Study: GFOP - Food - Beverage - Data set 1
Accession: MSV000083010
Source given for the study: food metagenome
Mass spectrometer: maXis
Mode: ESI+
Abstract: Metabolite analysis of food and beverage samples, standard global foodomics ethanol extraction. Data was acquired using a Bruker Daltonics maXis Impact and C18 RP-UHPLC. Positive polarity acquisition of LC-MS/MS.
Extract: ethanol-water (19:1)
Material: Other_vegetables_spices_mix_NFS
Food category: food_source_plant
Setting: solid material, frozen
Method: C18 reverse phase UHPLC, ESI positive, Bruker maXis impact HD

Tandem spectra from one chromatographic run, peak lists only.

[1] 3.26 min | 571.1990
251.0895=12
252.0945=2
279.0832=15
280.0872=3
297.0951=100
298.0982=15
299.1008=2

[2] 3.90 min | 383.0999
125.0227=100
139.0381=74
166.0112=35
175.0168=35
187.0168=34
211.0600=54
212.0353=60
225.0768=48
267.0182=56
317.0557=59

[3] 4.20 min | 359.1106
91.0536=6
119.0500=13
121.0650=5
137.0597=100
138.0623=16
151.0401=5
165.0558=18
257.0359=7
343.1111=7
359.1121=42

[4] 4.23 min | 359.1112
91.0559=6
119.0509=9
120.0492=3
121.0654=4
137.0605=100
138.0647=11
151.0374=3
165.0561=15
343.1184=12
359.1107=8

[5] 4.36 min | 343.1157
93.0694=3
103.0538=5
121.0651=100
122.0685=7
137.0595=17
138.0629=4
151.0421=5
165.0549=16
251.1077=8
343.1157=14

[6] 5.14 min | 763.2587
121.0651=4
353.0994=4
385.1264=100
386.1301=21
387.1337=4
399.1399=2
401.1214=73
402.1242=16
403.1365=20
404.1390=3

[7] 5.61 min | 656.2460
121.0662=4
294.1123=24
295.1156=5
353.1000=100
354.1044=26
385.1268=55
386.1304=9
387.1770=15
388.1830=5
653.2785=4

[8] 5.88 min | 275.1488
115.0551=37
116.0570=8
135.0444=100
136.0489=18
143.0496=32
150.0571=9
171.0445=29
173.0606=10
201.0557=86
202.0558=11

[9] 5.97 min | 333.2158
105.0351=2
112.0745=2
135.0445=30
136.0478=4
138.0896=4
149.0569=2
153.1188=3
161.0610=3
288.1594=100
289.1631=12

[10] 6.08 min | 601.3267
137.0593=29
201.0567=4
286.1430=9
308.1263=100
309.1320=12
316.1892=31
317.1946=6

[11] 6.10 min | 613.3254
137.0599=100
138.0632=9
153.1271=2
170.1541=3
182.1546=9
306.2065=19
307.2096=3
308.1262=28
309.1297=5
328.1891=10

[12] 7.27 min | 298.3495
158.1912=11
186.2199=14
187.2262=3
298.3483=100

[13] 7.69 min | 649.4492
461.2849=5
649.4526=100

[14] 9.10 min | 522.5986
522.5983=100

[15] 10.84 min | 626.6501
190.9004=5
477.9919=6
478.9975=4
541.0115=13
542.0077=5
559.0300=4
622.0277=4
623.0335=100
624.0334=44
625.0391=9

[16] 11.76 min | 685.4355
683.4332=1
685.4370=100

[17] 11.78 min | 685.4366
216.9160=1
685.4357=100
